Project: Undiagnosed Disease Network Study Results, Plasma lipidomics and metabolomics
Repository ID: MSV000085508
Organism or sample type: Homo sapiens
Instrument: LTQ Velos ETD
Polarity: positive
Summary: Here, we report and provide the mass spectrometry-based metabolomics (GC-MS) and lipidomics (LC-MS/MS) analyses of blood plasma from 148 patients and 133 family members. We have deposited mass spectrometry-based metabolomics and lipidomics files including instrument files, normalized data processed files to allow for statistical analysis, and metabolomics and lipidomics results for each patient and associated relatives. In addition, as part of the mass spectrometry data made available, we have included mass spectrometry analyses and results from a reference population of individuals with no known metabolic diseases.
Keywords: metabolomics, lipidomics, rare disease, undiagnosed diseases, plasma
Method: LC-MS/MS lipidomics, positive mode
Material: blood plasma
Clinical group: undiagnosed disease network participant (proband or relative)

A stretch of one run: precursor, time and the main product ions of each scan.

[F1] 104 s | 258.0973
BIG PEAKS (above 25% of base peak) at m/z 186.0930 212.0480 217.0979 239.9192 241.2310.
MID-SIZE PEAKS (5-25%) at m/z 199.1613 200.2131 214.1517 226.2072 227.9683.

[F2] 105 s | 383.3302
BIG PEAKS (above 25% of base peak) at m/z 247.2772 365.3032.
MID-SIZE PEAKS (5-25%) at m/z 211.1950 213.2293 229.2866 253.1703 301.1874 323.0229 325.1565 366.3531.

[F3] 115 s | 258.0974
BIG PEAKS (above 25% of base peak) at m/z 80.9465 175.1552 201.1543 214.1198 216.9561 240.2301 241.1586.
MID-SIZE PEAKS (5-25%) at m/z 135.1046 198.0943 230.0480.

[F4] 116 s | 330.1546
BIG PEAKS (above 25% of base peak) at m/z 330.1501.
MID-SIZE PEAKS (5-25%) at m/z 145.1019 186.1219 244.0712 245.0360 248.7567 252.0443 311.3367 312.3318 313.1656.

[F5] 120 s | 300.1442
BIG PEAKS (above 25% of base peak) at m/z 168.0251 282.2272 283.3022.
MID-SIZE PEAKS (5-25%) at m/z 199.0457 240.1375 240.9380 242.2976 258.1149 258.9316 275.8253.

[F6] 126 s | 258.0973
BIG PEAKS (above 25% of base peak) at m/z 175.0167 198.0503 212.2379 240.1106 241.1018.
MID-SIZE PEAKS (5-25%) at m/z 128.1416 154.1050 181.1587 217.0565 239.2606.

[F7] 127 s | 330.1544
BIG PEAKS (above 25% of base peak) at m/z 186.0917 286.9939 312.2599 313.1974.
MID-SIZE PEAKS (5-25%) at m/z 255.1378 258.2499 270.1801 272.2875 285.2242 311.1647.

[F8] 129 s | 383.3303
BIG PEAKS (above 25% of base peak) at m/z 365.3002.
MID-SIZE PEAKS (5-25%) at m/z 157.1607 163.2048 175.2103 211.2188 247.2874 253.1825 337.0080 355.3018 366.3503.

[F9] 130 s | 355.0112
BIG PEAKS (above 25% of base peak) at m/z 292.9331 294.8773 309.0006 337.0680.
MID-SIZE PEAKS (5-25%) at m/z 229.2115 247.0877 308.3591 310.2015 311.1491.
SMALL PEAKS (below 5%) at m/z 293.7477.

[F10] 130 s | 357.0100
BIG PEAKS (above 25% of base peak) at m/z 357.0080.
MID-SIZE PEAKS (5-25%) at m/z 247.0920 296.9868 311.0025.
SMALL PEAKS (below 5%) at m/z 143.0814 252.9971 267.0126 295.0092 295.9931 313.0182.

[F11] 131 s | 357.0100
BIG PEAKS (above 25% of base peak) at m/z 295.0244 296.9669 311.0500 338.9895 357.0124.
MID-SIZE PEAKS (5-25%) at m/z 247.1874 310.0693 312.0693 338.1876 340.0318.

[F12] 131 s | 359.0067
BIG PEAKS (above 25% of base peak) at m/z 297.0688 298.9817 313.0996 341.1200 342.2603.
MID-SIZE PEAKS (5-25%) at m/z 247.0778 297.9784 312.1210 315.0398 340.1302.

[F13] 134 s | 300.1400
BIG PEAKS (above 25% of base peak) at m/z 282.1382 283.0710.
MID-SIZE PEAKS (5-25%) at m/z 59.0041 240.0936 242.1350 254.1602 256.0906 265.3038 272.1046.
SMALL PEAKS (below 5%) at m/z 228.1075.

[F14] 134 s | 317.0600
BIG PEAKS (above 25% of base peak) at m/z 317.0558.
MID-SIZE PEAKS (5-25%) at m/z 271.0502 289.0607 299.0450.
SMALL PEAKS (below 5%) at m/z 182.0419 183.0457 231.0549 243.0552 258.0777 301.1140.

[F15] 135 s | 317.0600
BIG PEAKS (above 25% of base peak) at m/z 271.0736 299.1699.
MID-SIZE PEAKS (5-25%) at m/z 256.2095 257.0861 272.0510 281.3358 285.2428 289.2114 298.1320 300.0625.

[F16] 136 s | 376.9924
BIG PEAKS (above 25% of base peak) at m/z 330.9588.
MID-SIZE PEAKS (5-25%) at m/z 345.2029 358.2433 359.1562.
SMALL PEAKS (below 5%) at m/z 317.3012 332.1213 367.6577 368.4429.

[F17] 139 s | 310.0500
BIG PEAKS (above 25% of base peak) at m/z 200.0284 310.0474.
MID-SIZE PEAKS (5-25%) at m/z 154.0231 172.0336 198.0318 199.0352.
SMALL PEAKS (below 5%) at m/z 152.0260 171.0019.

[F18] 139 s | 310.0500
BIG PEAKS (above 25% of base peak) at m/z 198.0436 200.0200.
MID-SIZE PEAKS (5-25%) at m/z 199.0556.

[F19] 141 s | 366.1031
BIG PEAKS (above 25% of base peak) at m/z 198.0315 204.0541 308.0504.
MID-SIZE PEAKS (5-25%) at m/z 90.9737 100.9450 159.9666 162.1064 162.1631 358.0441.

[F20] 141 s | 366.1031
BIG PEAKS (above 25% of base peak) at m/z 308.0427.
MID-SIZE PEAKS (5-25%) at m/z 321.1469 348.2227 349.3460.
SMALL PEAKS (below 5%) at m/z 125.0341 305.9315 322.1031 331.3342 334.2114 358.3162.

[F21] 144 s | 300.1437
BIG PEAKS (above 25% of base peak) at m/z 283.1381.
MID-SIZE PEAKS (5-25%) at m/z 241.2551 282.1525.
SMALL PEAKS (below 5%) at m/z 239.8387 255.2017.

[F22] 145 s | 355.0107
BIG PEAKS (above 25% of base peak) at m/z 292.9380 295.0448 308.9858 323.1516 336.4055 337.1537.
MID-SIZE PEAKS (5-25%) at m/z 239.0464 281.1618 310.9231 327.3983.

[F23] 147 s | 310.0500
BIG PEAKS (above 25% of base peak) at m/z 198.0316 200.0283.
MID-SIZE PEAKS (5-25%) at m/z 154.0230 172.0335 199.0350 310.0470.
SMALL PEAKS (below 5%) at m/z 152.0260 171.0018.

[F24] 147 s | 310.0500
BIG PEAKS (above 25% of base peak) at m/z 198.0105 200.0103.
MID-SIZE PEAKS (5-25%) at m/z 199.0020 251.1638.
SMALL PEAKS (below 5%) at m/z 85.0738 121.0431.

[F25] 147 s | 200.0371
BIG PEAKS (above 25% of base peak) at m/z 140.0016 154.0243 157.8997 159.1206 172.1198 182.0915.
MID-SIZE PEAKS (5-25%) at m/z 152.1565 171.1252 183.1918.
SMALL PEAKS (below 5%) at m/z 170.1455.

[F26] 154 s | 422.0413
BIG PEAKS (above 25% of base peak) at m/z 237.9973 404.0038.
MID-SIZE PEAKS (5-25%) at m/z 338.0816 358.0622.
SMALL PEAKS (below 5%) at m/z 190.0916 340.0477.

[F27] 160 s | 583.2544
BIG PEAKS (above 25% of base peak) at m/z 297.0460.
MID-SIZE PEAKS (5-25%) at m/z 295.0376 296.0798 299.0724 538.2457 539.1736 565.1870 566.1877.
SMALL PEAKS (below 5%) at m/z 254.1391 501.0169.

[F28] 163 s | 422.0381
BIG PEAKS (above 25% of base peak) at m/z 237.9728 404.0495.
MID-SIZE PEAKS (5-25%) at m/z 422.0325.
SMALL PEAKS (below 5%) at m/z 208.0841 358.2349 404.7240.

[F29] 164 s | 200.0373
BIG PEAKS (above 25% of base peak) at m/z 140.1633 154.1463 158.0359 159.1188 172.0741 182.0942.
MID-SIZE PEAKS (5-25%) at m/z 152.1973 167.0034 169.1485.
SMALL PEAKS (below 5%) at m/z 123.0974.

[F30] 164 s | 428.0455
BIG PEAKS (above 25% of base peak) at m/z 214.0448 222.0193 275.9745.
MID-SIZE PEAKS (5-25%) at m/z 190.0472 230.0217 244.0022 255.9686 260.9876 360.0386 428.0454.

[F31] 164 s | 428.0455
BIG PEAKS (above 25% of base peak) at m/z 190.0318 260.9624 408.0288.
MID-SIZE PEAKS (5-25%) at m/z 184.1204 230.0813 332.1303 360.0362 366.1664 379.8769 388.0002.

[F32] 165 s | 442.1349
BIG PEAKS (above 25% of base peak) at m/z 199.9747 383.9864.
MID-SIZE PEAKS (5-25%) at m/z 128.9694 190.1082 360.0372 368.2221 382.1736 398.0453 424.2523 425.3116.

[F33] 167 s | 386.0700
BIG PEAKS (above 25% of base peak) at m/z 202.0523.
MID-SIZE PEAKS (5-25%) at m/z 200.0182 201.0541.
SMALL PEAKS (below 5%) at m/z 168.0882.

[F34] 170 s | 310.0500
BIG PEAKS (above 25% of base peak) at m/z 200.0282 310.0471.
MID-SIZE PEAKS (5-25%) at m/z 121.1010 154.0230 198.0315 199.0350 251.1273.
SMALL PEAKS (below 5%) at m/z 149.0959 172.0336.

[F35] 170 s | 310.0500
BIG PEAKS (above 25% of base peak) at m/z 200.0025 251.1319.
MID-SIZE PEAKS (5-25%) at m/z 85.0382 121.0735 149.0484 167.1759 198.0067 199.0327.
SMALL PEAKS (below 5%) at m/z 93.0651 291.2786.

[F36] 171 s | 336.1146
BIG PEAKS (above 25% of base peak) at m/z 277.1009 318.1992.
MID-SIZE PEAKS (5-25%) at m/z 133.0983 147.1666 175.0837 181.1473 182.0449 254.1345 319.1894 334.1611.

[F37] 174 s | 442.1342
BIG PEAKS (above 25% of base peak) at m/z 200.0318.
MID-SIZE PEAKS (5-25%) at m/z 168.1395 384.1006 425.2361.
SMALL PEAKS (below 5%) at m/z 190.1624 407.3401.

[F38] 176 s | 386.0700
BIG PEAKS (above 25% of base peak) at m/z 202.0111.
MID-SIZE PEAKS (5-25%) at m/z 200.0131 201.0178.

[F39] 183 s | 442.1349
BIG PEAKS (above 25% of base peak) at m/z 366.0247 424.0324 425.2415.
MID-SIZE PEAKS (5-25%) at m/z 199.9389 341.3127 357.1549 366.9759 381.9265 384.0494 433.8003.

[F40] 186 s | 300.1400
BIG PEAKS (above 25% of base peak) at m/z 283.0602.
MID-SIZE PEAKS (5-25%) at m/z 241.2377.
SMALL PEAKS (below 5%) at m/z 254.1264 255.1722 259.1217.

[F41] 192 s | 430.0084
BIG PEAKS (above 25% of base peak) at m/z 341.0537 341.9948 344.9849 369.2196 393.3450 394.7701 411.3571 412.2788 413.2196.
MID-SIZE PEAKS (5-25%) at m/z 371.1484.

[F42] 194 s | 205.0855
BIG PEAKS (above 25% of base peak) at m/z 145.1006 158.9776 163.9659 164.9204 171.0885 174.9408 187.1485 188.0707 201.7661 203.1959.

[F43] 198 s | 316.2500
BIG PEAKS (above 25% of base peak) at m/z 257.1727.
MID-SIZE PEAKS (5-25%) at m/z 85.0253 155.1114.
SMALL PEAKS (below 5%) at m/z 256.2667.

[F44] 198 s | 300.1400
BIG PEAKS (above 25% of base peak) at m/z 283.0262.
SMALL PEAKS (below 5%) at m/z 215.0536 258.9825.

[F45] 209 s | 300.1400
BIG PEAKS (above 25% of base peak) at m/z 283.1086.
MID-SIZE PEAKS (5-25%) at m/z 282.2271.
SMALL PEAKS (below 5%) at m/z 183.2060 241.9514 259.0759.

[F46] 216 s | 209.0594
BIG PEAKS (above 25% of base peak) at m/z 149.0067 167.0041 191.0511.
SMALL PEAKS (below 5%) at m/z 190.1659.

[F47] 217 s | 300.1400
BIG PEAKS (above 25% of base peak) at m/z 283.0952.
MID-SIZE PEAKS (5-25%) at m/z 240.0970 255.1139 258.9002 282.0962.
SMALL PEAKS (below 5%) at m/z 199.0176 237.9620 258.0075 264.9917 279.1098.

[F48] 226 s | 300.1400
BIG PEAKS (above 25% of base peak) at m/z 283.1717.
MID-SIZE PEAKS (5-25%) at m/z 225.2421 282.0775.
SMALL PEAKS (below 5%) at m/z 128.8321 168.0042 188.2261 199.9549 213.9525 242.1181 258.7809.

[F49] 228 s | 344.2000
BIG PEAKS (above 25% of base peak) at m/z 284.1925 285.3079 327.1711.
MID-SIZE PEAKS (5-25%) at m/z 85.0444 86.0938 181.2070 182.2174 262.9201 283.0994 286.2506.

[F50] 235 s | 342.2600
BIG PEAKS (above 25% of base peak) at m/z 283.1656.
MID-SIZE PEAKS (5-25%) at m/z 85.0238 181.1337.

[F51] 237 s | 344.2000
BIG PEAKS (above 25% of base peak) at m/z 284.1932 285.2064 312.1016.
MID-SIZE PEAKS (5-25%) at m/z 144.1017 183.1748 283.1901.
SMALL PEAKS (below 5%) at m/z 97.1010 182.1625 201.1843 299.9829.

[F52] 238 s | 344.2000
BIG PEAKS (above 25% of base peak) at m/z 284.2323 285.1927.
MID-SIZE PEAKS (5-25%) at m/z 85.0265 183.1718 326.2384 327.2043.
SMALL PEAKS (below 5%) at m/z 181.2342 182.2303 263.0216 312.1347.

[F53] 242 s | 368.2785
BIG PEAKS (above 25% of base peak) at m/z 85.0173 189.1232 207.1085 309.1544.
MID-SIZE PEAKS (5-25%) at m/z 109.1252 123.1356 133.0677 147.0384 157.0579 350.2742.

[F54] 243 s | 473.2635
BIG PEAKS (above 25% of base peak) at m/z 415.1779 437.1909 455.3100.
MID-SIZE PEAKS (5-25%) at m/z 357.3355 412.6855 413.2877 417.2375 427.4032 454.0937 456.3165.

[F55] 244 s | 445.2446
BIG PEAKS (above 25% of base peak) at m/z 300.1438 409.3095 427.3202 445.2426.
MID-SIZE PEAKS (5-25%) at m/z 197.0796 331.2275 341.0177 359.0303 385.3081 391.3005.

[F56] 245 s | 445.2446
BIG PEAKS (above 25% of base peak) at m/z 409.3205 427.3234 429.0964.
MID-SIZE PEAKS (5-25%) at m/z 315.1858 333.2181 385.1058 387.0279 401.3884 428.2209 436.8215.

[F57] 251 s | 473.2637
BIG PEAKS (above 25% of base peak) at m/z 437.3515 455.3387.
MID-SIZE PEAKS (5-25%) at m/z 313.2311 345.3789 365.2516 377.3257 413.1376 415.0876 419.3923 454.5038.

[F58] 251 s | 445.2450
BIG PEAKS (above 25% of base peak) at m/z 300.1432 341.0175 409.3094 427.3196 445.2447.
MID-SIZE PEAKS (5-25%) at m/z 197.0804 329.2473 331.2291 385.3078 399.3240.

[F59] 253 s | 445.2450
BIG PEAKS (above 25% of base peak) at m/z 409.3745 427.3499 429.1154.
MID-SIZE PEAKS (5-25%) at m/z 329.2445 385.2338 386.9714 391.3528 417.3360 426.6782 428.2453.

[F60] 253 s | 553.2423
BIG PEAKS (above 25% of base peak) at m/z 439.1290 495.1902.
MID-SIZE PEAKS (5-25%) at m/z 92.9988 166.9512 280.2696 313.1197 369.1799 371.1610 419.4035 493.0669.

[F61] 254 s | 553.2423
BIG PEAKS (above 25% of base peak) at m/z 495.1014.
MID-SIZE PEAKS (5-25%) at m/z 493.2037 517.1246 534.4320 535.3447.
SMALL PEAKS (below 5%) at m/z 423.3232 481.6655 492.4411 512.1703 543.9409.

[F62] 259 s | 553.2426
BIG PEAKS (above 25% of base peak) at m/z 439.1275 495.1897.
MID-SIZE PEAKS (5-25%) at m/z 155.1069 156.1097 164.9203 287.2335 369.1822 435.1825 448.3279 508.1725.

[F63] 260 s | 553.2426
BIG PEAKS (above 25% of base peak) at m/z 495.1382.
MID-SIZE PEAKS (5-25%) at m/z 493.1562 534.3572 535.3227.
SMALL PEAKS (below 5%) at m/z 495.9290 517.3947 544.2274.

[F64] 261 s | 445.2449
BIG PEAKS (above 25% of base peak) at m/z 341.0163 409.3077 427.3199 445.2437.
MID-SIZE PEAKS (5-25%) at m/z 100.9788 109.1022 300.1405 385.1825 385.3100 399.3221.

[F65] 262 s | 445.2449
BIG PEAKS (above 25% of base peak) at m/z 409.3564 427.3210 428.9655.
MID-SIZE PEAKS (5-25%) at m/z 385.2835 387.0482 391.3956 399.4350 401.1782 426.5133 436.8319.

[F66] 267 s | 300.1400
BIG PEAKS (above 25% of base peak) at m/z 282.3375 283.1169.
MID-SIZE PEAKS (5-25%) at m/z 169.1627 211.2682 240.0341 241.0773 259.0148.
SMALL PEAKS (below 5%) at m/z 264.2582 268.2794 271.7519.

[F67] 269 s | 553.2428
BIG PEAKS (above 25% of base peak) at m/z 439.1286 495.1898.
MID-SIZE PEAKS (5-25%) at m/z 189.9544 369.1801 532.1196.
SMALL PEAKS (below 5%) at m/z 156.8352 237.0640 265.7867 331.0378 548.4115.

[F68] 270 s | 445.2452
BIG PEAKS (above 25% of base peak) at m/z 409.3066 427.2902 429.0701.
MID-SIZE PEAKS (5-25%) at m/z 301.3376 313.3727 341.0963 362.9890 385.0391 399.3227.
SMALL PEAKS (below 5%) at m/z 410.2612.

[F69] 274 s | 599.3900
BIG PEAKS (above 25% of base peak) at m/z 184.1391 216.1123 298.1678 499.3277.
MID-SIZE PEAKS (5-25%) at m/z 302.2023 385.2477 467.3637 539.1744 581.3837 582.3648.

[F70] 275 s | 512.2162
BIG PEAKS (above 25% of base peak) at m/z 494.4294 495.2986.
MID-SIZE PEAKS (5-25%) at m/z 184.1399 427.1493 452.1274 454.1189 469.2555 476.0732 493.4824 503.5627.

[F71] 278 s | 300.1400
BIG PEAKS (above 25% of base peak) at m/z 282.2426 283.1726.
MID-SIZE PEAKS (5-25%) at m/z 199.0516 205.0687 240.0702 243.2711 259.0162 264.1142 280.2628 281.3063.

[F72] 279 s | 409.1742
BIG PEAKS (above 25% of base peak) at m/z 391.2625 392.3593.
MID-SIZE PEAKS (5-25%) at m/z 215.1488 283.1401 348.8742 351.0800 363.3736 373.3001 381.3733 390.3120.

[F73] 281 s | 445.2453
BIG PEAKS (above 25% of base peak) at m/z 409.4322 427.3881 429.1668.
MID-SIZE PEAKS (5-25%) at m/z 333.0620 363.2918 385.1443 387.0985 426.4450 428.2931 436.9186.

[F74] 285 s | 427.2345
BIG PEAKS (above 25% of base peak) at m/z 185.1000 315.2179 409.3535 410.3795.
MID-SIZE PEAKS (5-25%) at m/z 203.0183 269.2249 297.2520 344.8177 391.3277 408.6547.

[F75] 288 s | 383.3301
BIG PEAKS (above 25% of base peak) at m/z 365.2940 366.2986.
MID-SIZE PEAKS (5-25%) at m/z 163.1396 200.1597 239.2171 253.2913 271.2391 323.1902 347.3817 355.3098.

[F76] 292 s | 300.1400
BIG PEAKS (above 25% of base peak) at m/z 282.1625 283.0830.
MID-SIZE PEAKS (5-25%) at m/z 131.1385 230.1357 241.2166 243.0071 258.9054.
SMALL PEAKS (below 5%) at m/z 211.2705 255.2928 268.2738.

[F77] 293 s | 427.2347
BIG PEAKS (above 25% of base peak) at m/z 185.0836 315.1996 409.2584 410.4373.
MID-SIZE PEAKS (5-25%) at m/z 203.1024 269.1842 297.1996 345.0181 391.2820.
SMALL PEAKS (below 5%) at m/z 129.0172.

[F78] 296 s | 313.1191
BIG PEAKS (above 25% of base peak) at m/z 83.0446 175.0588 257.0396 295.2146.
MID-SIZE PEAKS (5-25%) at m/z 227.0560 231.0540 239.2526 253.0545 267.1706 271.1568.

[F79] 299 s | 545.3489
BIG PEAKS (above 25% of base peak) at m/z 96.0804 97.0836.
MID-SIZE PEAKS (5-25%) at m/z 345.1368 527.3013.
SMALL PEAKS (below 5%) at m/z 128.9519 184.0732 227.0825 375.1799 393.0871 485.0945.

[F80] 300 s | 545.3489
BIG PEAKS (above 25% of base peak) at m/z 485.0956 489.3200 526.6322 527.4678.
MID-SIZE PEAKS (5-25%) at m/z 387.0790 450.0870 486.1793 487.2981 501.0049 536.6764.

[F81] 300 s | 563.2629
BIG PEAKS (above 25% of base peak) at m/z 102.1276 164.8166 184.0740 264.2689 371.1601 503.3032 544.4011 545.4033 563.2621.
MID-SIZE PEAKS (5-25%) at m/z 312.1669.

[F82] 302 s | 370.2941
BIG PEAKS (above 25% of base peak) at m/z 311.2307 312.2308.
MID-SIZE PEAKS (5-25%) at m/z 85.0347 191.1810 209.2169 210.1564.
SMALL PEAKS (below 5%) at m/z 192.1451 227.2233 241.2043 255.2321.

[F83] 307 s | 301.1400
BIG PEAKS (above 25% of base peak) at m/z 219.2799 240.2885 245.1977 283.1739.
MID-SIZE PEAKS (5-25%) at m/z 200.0123 241.1232 255.2441 257.0564 265.3206 284.0316.

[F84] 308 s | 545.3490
BIG PEAKS (above 25% of base peak) at m/z 345.2640 431.2595 463.0426 484.9861 487.0601 489.2982 501.0869 526.6874 527.3636 528.3438.

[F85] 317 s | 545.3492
BIG PEAKS (above 25% of base peak) at m/z 429.3045 436.3753 444.9292 447.3607 464.9095 485.0691 497.9782 503.3859 526.5556 527.4161.

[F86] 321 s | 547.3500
BIG PEAKS (above 25% of base peak) at m/z 528.5158 529.3826 530.3468.
MID-SIZE PEAKS (5-25%) at m/z 487.0934 499.1526 503.1726 511.3372 538.9781 540.9155.
SMALL PEAKS (below 5%) at m/z 538.3325.

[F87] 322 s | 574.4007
BIG PEAKS (above 25% of base peak) at m/z 555.4899 556.4376 557.4083.
MID-SIZE PEAKS (5-25%) at m/z 487.3257 488.4020 492.9872 513.7745 514.4616 538.2145 565.2216.

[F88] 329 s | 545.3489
BIG PEAKS (above 25% of base peak) at m/z 393.8746 455.2453 485.0615 501.2917 526.3593 527.3404.
MID-SIZE PEAKS (5-25%) at m/z 291.0925 417.1614 509.4120 518.8260.

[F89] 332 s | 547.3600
BIG PEAKS (above 25% of base peak) at m/z 528.5585 529.4620 530.4016 547.3525.
MID-SIZE PEAKS (5-25%) at m/z 486.6519 487.3256 538.2503.
SMALL PEAKS (below 5%) at m/z 371.2459 488.9662 511.4809.

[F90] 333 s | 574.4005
BIG PEAKS (above 25% of base peak) at m/z 555.4268 556.4092 557.3652 574.3926.
MID-SIZE PEAKS (5-25%) at m/z 459.3016 480.9915 488.3311 514.1570 529.5820 530.6860.

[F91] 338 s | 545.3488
BIG PEAKS (above 25% of base peak) at m/z 398.0240 527.6580.
MID-SIZE PEAKS (5-25%) at m/z 413.2762 441.6725 447.2634 491.7573 499.4483 513.2458 516.3116 526.5138.

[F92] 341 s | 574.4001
BIG PEAKS (above 25% of base peak) at m/z 488.4507 555.4862 556.5310 557.4172 565.5130.
MID-SIZE PEAKS (5-25%) at m/z 514.4009 516.3292 529.5957 537.5281 562.7085.

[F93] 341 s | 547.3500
BIG PEAKS (above 25% of base peak) at m/z 529.4584 530.4047.
MID-SIZE PEAKS (5-25%) at m/z 511.5243 528.5582 538.3461.
SMALL PEAKS (below 5%) at m/z 262.2646 486.5416 487.3523 488.4541 489.3216.

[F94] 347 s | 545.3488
BIG PEAKS (above 25% of base peak) at m/z 370.7867 431.1257 488.2551 504.3584 527.4833.
MID-SIZE PEAKS (5-25%) at m/z 226.9233 277.1577 308.8735 443.0967 487.4098.

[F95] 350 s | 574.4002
BIG PEAKS (above 25% of base peak) at m/z 555.4706 556.4054 557.3549.
MID-SIZE PEAKS (5-25%) at m/z 487.4184 488.3593 502.6687 515.1632 565.1266 566.0878.
SMALL PEAKS (below 5%) at m/z 529.2884.

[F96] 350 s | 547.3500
BIG PEAKS (above 25% of base peak) at m/z 529.3989 530.3459 538.1732.
MID-SIZE PEAKS (5-25%) at m/z 371.2174 475.3015 487.1510 503.2166 511.3036 528.5287 538.9071.

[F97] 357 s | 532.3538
BIG PEAKS (above 25% of base peak) at m/z 487.2034 515.3210.
MID-SIZE PEAKS (5-25%) at m/z 431.1461.
SMALL PEAKS (below 5%) at m/z 487.8947 514.6531.

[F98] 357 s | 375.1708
BIG PEAKS (above 25% of base peak) at m/z 263.0464 319.1089 375.1718.

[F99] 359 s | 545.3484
BIG PEAKS (above 25% of base peak) at m/z 371.4019 415.4267 485.5689 527.3825.
MID-SIZE PEAKS (5-25%) at m/z 463.3897 470.9962 500.8736 503.0753 507.1931 526.2854.

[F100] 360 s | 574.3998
BIG PEAKS (above 25% of base peak) at m/z 481.0443 481.9390 487.3826 488.2320 555.4646 556.4380.
MID-SIZE PEAKS (5-25%) at m/z 472.7441 514.3564 557.4399 565.6176.

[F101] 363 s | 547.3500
BIG PEAKS (above 25% of base peak) at m/z 487.2873 529.4407 530.3751.
MID-SIZE PEAKS (5-25%) at m/z 280.2942 371.3776 446.8312 488.4802 511.4180 528.5744 538.6920.

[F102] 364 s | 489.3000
BIG PEAKS (above 25% of base peak) at m/z 376.1744 377.1776.
MID-SIZE PEAKS (5-25%) at m/z 320.1118 321.1141 375.1712 432.2354 433.2404.
SMALL PEAKS (below 5%) at m/z 266.1257 416.1880 431.2206.

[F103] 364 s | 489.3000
BIG PEAKS (above 25% of base peak) at m/z 432.3069 433.2050.
MID-SIZE PEAKS (5-25%) at m/z 376.1633 377.1597.
SMALL PEAKS (below 5%) at m/z 431.3343 472.2939.

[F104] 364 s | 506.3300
BIG PEAKS (above 25% of base peak) at m/z 376.1750 377.1774 432.2366 433.2401 489.3024.
MID-SIZE PEAKS (5-25%) at m/z 184.0730 375.1600.
SMALL PEAKS (below 5%) at m/z 229.8407 336.9340 367.3983.

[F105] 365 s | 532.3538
BIG PEAKS (above 25% of base peak) at m/z 375.1714 431.2336 487.2965.
MID-SIZE PEAKS (5-25%) at m/z 532.3539.
SMALL PEAKS (below 5%) at m/z 319.1088.

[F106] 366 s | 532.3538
BIG PEAKS (above 25% of base peak) at m/z 487.2992.
MID-SIZE PEAKS (5-25%) at m/z 431.2121.

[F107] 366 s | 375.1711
BIG PEAKS (above 25% of base peak) at m/z 263.0465 319.1089 375.1718.

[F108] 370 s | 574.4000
BIG PEAKS (above 25% of base peak) at m/z 377.1718 481.0971 481.8665 488.3887 514.0847 516.4153 555.5012 556.4007 557.4138 565.4435.

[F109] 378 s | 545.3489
BIG PEAKS (above 25% of base peak) at m/z 184.0798 526.3547 527.3372.
MID-SIZE PEAKS (5-25%) at m/z 185.1962 371.2581 485.2478 486.1931 487.1437 501.0232.
SMALL PEAKS (below 5%) at m/z 441.1805.

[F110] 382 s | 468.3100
BIG PEAKS (above 25% of base peak) at m/z 184.0438 450.3206.
MID-SIZE PEAKS (5-25%) at m/z 104.0992 449.6859 451.3715.
SMALL PEAKS (below 5%) at m/z 283.1166 468.3079.

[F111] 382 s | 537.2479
BIG PEAKS (above 25% of base peak) at m/z 147.0655 149.0449 273.0296 281.0506 282.0512 339.2496 340.2541 343.2635 399.3067 416.0369.

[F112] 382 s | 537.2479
BIG PEAKS (above 25% of base peak) at m/z 479.1893 518.4614 519.4423 520.2515 528.1508.
MID-SIZE PEAKS (5-25%) at m/z 339.2589 340.2758 477.0512 501.4397 504.0944.

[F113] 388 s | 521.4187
BIG PEAKS (above 25% of base peak) at m/z 184.0731.
MID-SIZE PEAKS (5-25%) at m/z 185.0767 457.4035 467.3880 485.3987 503.4090 521.4202.
SMALL PEAKS (below 5%) at m/z 111.0439 391.3562 503.3332.

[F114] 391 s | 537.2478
BIG PEAKS (above 25% of base peak) at m/z 479.2645 519.4027 520.2506 528.1228.
MID-SIZE PEAKS (5-25%) at m/z 339.3239 340.2762 477.2059 501.4652 504.1641 518.4424.

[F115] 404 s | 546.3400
BIG PEAKS (above 25% of base peak) at m/z 104.1065 184.0728 185.0764.
MID-SIZE PEAKS (5-25%) at m/z 105.1099 186.0773 528.3331 546.3454.

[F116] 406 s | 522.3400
BIG PEAKS (above 25% of base peak) at m/z 104.1066 184.0729 185.0766.
MID-SIZE PEAKS (5-25%) at m/z 105.1098 186.0773 504.3343 522.3448.
SMALL PEAKS (below 5%) at m/z 503.3336.

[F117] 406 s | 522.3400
BIG PEAKS (above 25% of base peak) at m/z 184.0443 503.3557 504.3316.
MID-SIZE PEAKS (5-25%) at m/z 185.0423 186.0702.
SMALL PEAKS (below 5%) at m/z 502.3344.

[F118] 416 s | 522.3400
BIG PEAKS (above 25% of base peak) at m/z 503.3425 504.3080.
MID-SIZE PEAKS (5-25%) at m/z 184.0756 185.0440 186.1232 461.1458.
SMALL PEAKS (below 5%) at m/z 502.4036.
